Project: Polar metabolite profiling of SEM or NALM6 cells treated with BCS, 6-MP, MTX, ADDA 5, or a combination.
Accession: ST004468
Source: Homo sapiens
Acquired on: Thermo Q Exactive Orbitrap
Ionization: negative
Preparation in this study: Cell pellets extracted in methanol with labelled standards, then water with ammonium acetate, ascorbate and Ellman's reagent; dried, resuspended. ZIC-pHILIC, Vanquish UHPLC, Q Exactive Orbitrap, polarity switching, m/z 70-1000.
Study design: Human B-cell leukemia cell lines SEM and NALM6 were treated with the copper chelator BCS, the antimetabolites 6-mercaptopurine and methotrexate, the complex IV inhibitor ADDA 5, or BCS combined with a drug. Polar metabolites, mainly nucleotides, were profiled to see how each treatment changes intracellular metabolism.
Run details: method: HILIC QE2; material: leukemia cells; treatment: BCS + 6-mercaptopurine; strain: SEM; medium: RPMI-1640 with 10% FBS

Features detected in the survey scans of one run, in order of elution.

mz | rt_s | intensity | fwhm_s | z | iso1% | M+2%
522.806 | 1155 | 4.8e5 | 10 | 1 | 6 | 8
562.800 | 1155 | 3.1e5 | 10 | 1 | 10 | -
284.898 | 1155 | 2.2e5 | 12 | - | - | -
416.842 | 1157 | 1.5e6 | 11 | 1 | 6 | 6
363.860 | 1157 | 1.7e5 | 8 | - | - | -
644.747 | 1157 | 2.8e5 | 6 | 1 | 19 | 10
856.679 | 1157 | 2.0e5 | 8 | - | - | -
578.774 | 1157 | 1.9e5 | 9 | 1 | 6 | 20
750.713 | 1157 | 1.8e5 | 8 | - | - | -
538.780 | 1158 | 3.2e5 | 8 | 1 | 6 | 13
424.829 | 1158 | 2.0e5 | 7 | 1 | 32 | -
178.935 | 1160 | 2.3e6 | 18 | 1 | 1 | 7
432.816 | 1160 | 8.2e5 | 9 | 1 | 8 | 12
472.809 | 1160 | 4.5e5 | 9 | 1 | 7 | 13
246.904 | 1160 | 2.0e5 | 15 | - | - | -
660.720 | 1160 | 1.9e5 | 6 | 1 | 21 | 16
326.852 | 1161 | 1.4e6 | 16 | - | - | -
366.845 | 1161 | 8.5e5 | 12 | 1 | 5 | 12
488.783 | 1161 | 3.4e5 | 9 | 1 | 6 | 24
554.756 | 1161 | 2.5e5 | 9 | 1 | 8 | 20
156.953 | 1162 | 1.7e5 | 29 | - | - | -
448.790 | 1163 | 5.7e5 | 14 | 1 | 10 | 22
570.729 | 1163 | 2.3e5 | 12 | 1 | 10 | 28
161.959 | 1163 | 1.9e5 | 27 | - | - | -
328.850 | 1163 | 1.8e5 | 12 | - | - | -
504.756 | 1164 | 3.1e5 | 15 | - | - | -
260.880 | 1166 | 2.0e6 | 20 | 1 | 3 | 13
382.818 | 1166 | 6.5e5 | 16 | 1 | 4 | 20
182.932 | 1166 | 8.0e5 | 26 | - | - | -
398.792 | 1169 | 6.4e5 | 34 | - | - | -
194.909 | 1169 | 5.2e5 | 24 | - | - | -
72.970 | 1171 | 1.5e6 | 32 | - | - | -
118.959 | 1171 | 3.8e5 | 34 | - | - | -
278.852 | 1171 | 3.3e5 | 28 | - | - | -
602.677 | 1171 | 2.1e5 | 33 | 1 | 10 | -
222.886 | 1172 | 6.8e5 | 26 | - | - | -
154.917 | 1172 | 1.1e6 | 26 | - | - | -
139.977 | 1172 | 1.0e6 | 32 | - | - | -
482.736 | 1172 | 1.7e5 | 32 | - | - | -
480.738 | 1173 | 4.4e5 | 32 | - | - | -
160.951 | 1174 | 1.8e6 | 34 | 1 | 3 | 2
276.854 | 1174 | 1.5e6 | 28 | - | - | -
95.986 | 1175 | 1.4e6 | 32 | - | - | -
358.800 | 1175 | 9.1e5 | 28 | - | - | -
414.766 | 1175 | 4.5e5 | 29 | - | - | -
360.798 | 1176 | 2.6e5 | 28 | 1 | 4 | 12
198.906 | 1177 | 8.6e5 | 26 | - | - | -
292.828 | 1177 | 6.5e5 | 23 | 1 | 3 | 27
374.774 | 1177 | 3.9e5 | 23 | 1 | 4 | 38
496.712 | 1178 | 3.2e5 | 25 | - | - | -
536.704 | 1180 | 2.0e5 | 30 | 1 | 8 | -
228.932 | 1198 | 6.1e5 | 3 | - | - | -
350.871 | 1198 | 4.2e5 | 3 | - | - | -
416.842 | 1198 | 3.7e5 | 3 | - | - | -
294.904 | 1198 | 2.1e5 | 3 | - | - | -
334.897 | 1198 | 1.9e5 | 3 | - | - | -
456.835 | 1198 | 1.7e5 | 3 | - | - | -
